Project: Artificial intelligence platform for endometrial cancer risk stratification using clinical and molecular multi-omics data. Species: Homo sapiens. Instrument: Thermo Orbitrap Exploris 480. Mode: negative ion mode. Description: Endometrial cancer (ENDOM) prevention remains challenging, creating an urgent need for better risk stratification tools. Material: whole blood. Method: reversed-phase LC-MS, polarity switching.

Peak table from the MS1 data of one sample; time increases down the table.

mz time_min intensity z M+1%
764.523 10.30 2.6e6 1 55
814.515 10.30 1.4e6 - -
479.320 10.30 5.7e5 - -
788.545 10.33 5.6e6 1 45
738.507 10.33 1.3e6 1 45
292.171 10.33 7.6e5 2 40
817.534 10.34 6.0e6 1 46
99.926 10.34 5.8e6 1 9
102.932 10.34 2.7e6 - -
791.515 10.34 2.0e6 1 68
814.559 10.34 2.0e6 1 60
740.523 10.34 1.1e6 1 42
425.363 10.34 8.1e5 1 29
714.507 10.34 5.7e5 1 51
98.939 10.35 4.7e6 - -
116.921 10.35 4.6e6 - -
113.926 10.35 2.1e6 - -
117.919 10.35 1.3e6 - -
762.507 10.36 3.7e6 1 42
893.565 10.36 1.7e6 1 63
598.516 10.38 5.1e6 1 35
89.024 10.38 2.4e6 - -
890.587 10.38 6.9e5 1 46
423.421 10.38 5.8e5 1 29
121.029 10.39 1.6e6 - -
533.457 10.39 1.6e6 1 38
325.311 10.39 1.3e6 1 27
377.342 10.39 8.7e5 1 37
391.358 10.39 6.7e5 1 28
850.559 10.40 8.9e5 1 68
746.514 10.40 7.4e5 - -
752.522 10.40 7.2e5 1 32
790.540 10.42 4.6e6 1 42
113.926 10.42 2.0e6 - -
726.507 10.42 7.0e5 1 54
493.336 10.42 6.6e5 1 36
840.530 10.43 2.1e6 - -
964.537 10.43 6.8e5 1 71
96.960 10.44 3.0e6 - -
133.924 10.44 9.3e5 1 12
